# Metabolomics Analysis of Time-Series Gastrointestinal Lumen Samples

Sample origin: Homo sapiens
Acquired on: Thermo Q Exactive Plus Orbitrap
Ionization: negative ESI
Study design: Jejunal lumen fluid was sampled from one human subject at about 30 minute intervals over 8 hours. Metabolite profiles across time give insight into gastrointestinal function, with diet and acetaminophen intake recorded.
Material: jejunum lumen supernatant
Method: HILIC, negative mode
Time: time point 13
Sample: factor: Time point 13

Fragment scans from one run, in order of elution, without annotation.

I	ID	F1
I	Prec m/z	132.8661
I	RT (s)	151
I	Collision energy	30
51.0983;13 58.2545;13
115.9733;13 124.4395;15
132.8661;999

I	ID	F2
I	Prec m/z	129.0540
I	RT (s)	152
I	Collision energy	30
59.7486;239 60.7124;207
82.8007;239 85.0281;999
96.9068;233 120.6751;241

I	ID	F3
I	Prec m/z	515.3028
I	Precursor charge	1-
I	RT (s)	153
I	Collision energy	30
54.5451;11 57.2553;29
57.2581;11 96.9579;11
352.5294;10 420.6179;10
515.3030;999

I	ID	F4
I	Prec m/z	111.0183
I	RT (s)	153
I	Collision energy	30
52.2610;96 53.7424;95
75.2755;102 101.6770;92
111.0184;999

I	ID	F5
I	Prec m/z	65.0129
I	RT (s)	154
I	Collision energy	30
52.9421;9 58.4325;11
59.7107;11 65.0129;999

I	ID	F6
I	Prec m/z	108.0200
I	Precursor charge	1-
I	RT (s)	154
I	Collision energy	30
59.8748;69 83.6683;59
108.0201;999

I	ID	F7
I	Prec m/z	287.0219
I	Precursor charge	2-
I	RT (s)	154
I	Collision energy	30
59.0123;77 72.7134;39
79.9556;892 89.3391;35
91.2063;36 113.0226;45
126.1272;36 151.0379;75
161.0594;46 164.9019;38
173.0437;50 199.6606;47
199.6804;74 239.5314;603
240.0314;38 247.0434;489
252.0011;34 269.5256;36
287.0220;999 299.1894;38
520.1859;38

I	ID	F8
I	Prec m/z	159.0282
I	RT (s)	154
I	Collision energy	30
72.0537;13 97.0278;999
99.0070;16 117.0737;31
159.0290;21

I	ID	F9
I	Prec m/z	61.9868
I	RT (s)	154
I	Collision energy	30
61.9867;999

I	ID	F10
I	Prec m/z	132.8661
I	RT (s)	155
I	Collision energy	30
75.5165;16 81.6343;14
99.7337;13 100.4403;14
103.5383;16 132.8661;999

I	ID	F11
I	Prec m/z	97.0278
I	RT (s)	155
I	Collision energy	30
67.4598;75 69.0330;165
91.3855;78 97.0277;999

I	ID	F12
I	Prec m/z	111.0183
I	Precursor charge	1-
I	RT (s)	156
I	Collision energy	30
62.1294;79 63.7146;74
111.0182;999

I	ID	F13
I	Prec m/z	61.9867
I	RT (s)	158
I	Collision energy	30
61.9867;999

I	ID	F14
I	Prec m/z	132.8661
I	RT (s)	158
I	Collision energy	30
76.8902;14 121.8768;15
121.8973;14 132.8661;999

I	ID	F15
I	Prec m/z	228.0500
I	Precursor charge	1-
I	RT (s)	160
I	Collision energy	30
82.0280;26 124.0388;100
138.9362;21 166.0493;999

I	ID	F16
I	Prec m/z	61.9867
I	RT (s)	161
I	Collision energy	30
61.9867;999

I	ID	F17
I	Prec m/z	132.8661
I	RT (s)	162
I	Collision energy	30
65.0258;16 67.4313;16
99.2596;14 106.3714;15
122.8059;18 132.8661;999

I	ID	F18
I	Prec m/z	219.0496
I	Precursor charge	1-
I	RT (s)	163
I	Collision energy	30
149.9408;605 173.0434;640
178.0202;590 219.0461;999

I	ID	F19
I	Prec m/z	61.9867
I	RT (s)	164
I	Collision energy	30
61.9867;999

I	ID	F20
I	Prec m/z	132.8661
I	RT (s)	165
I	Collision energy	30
55.9009;17 56.9787;18
104.0476;19 132.8661;999

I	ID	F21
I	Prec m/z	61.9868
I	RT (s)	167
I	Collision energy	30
61.9868;999

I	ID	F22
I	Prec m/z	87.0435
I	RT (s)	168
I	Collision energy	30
50.7903;180 51.4496;203
57.0174;190 57.7541;197
61.1335;200 74.4120;211
87.0435;999

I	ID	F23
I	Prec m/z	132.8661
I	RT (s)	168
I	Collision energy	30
54.6185;16 84.6329;15
132.8661;999

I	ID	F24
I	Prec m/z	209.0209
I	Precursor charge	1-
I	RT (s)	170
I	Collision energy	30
109.0283;168 165.0543;999

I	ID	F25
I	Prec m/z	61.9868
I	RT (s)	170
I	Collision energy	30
61.9867;999

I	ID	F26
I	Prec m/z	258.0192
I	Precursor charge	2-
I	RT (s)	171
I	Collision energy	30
55.8263;42 70.3571;33
79.9556;999 179.8152;41
210.5285;744 211.0304;45
218.0414;302 219.8430;40
221.8417;87 258.0183;579
338.1920;38 421.0576;46
435.0736;65 436.0808;68
444.6674;39

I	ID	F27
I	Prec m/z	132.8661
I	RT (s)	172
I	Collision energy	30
53.6064;16 54.1301;16
74.4493;14 132.8661;999

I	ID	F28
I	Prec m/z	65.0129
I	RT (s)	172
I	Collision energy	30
51.1654;11 65.0129;999

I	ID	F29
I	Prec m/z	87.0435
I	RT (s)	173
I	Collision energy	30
65.7346;236 75.5673;210
87.0435;999

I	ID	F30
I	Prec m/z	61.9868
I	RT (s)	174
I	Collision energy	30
61.9867;999
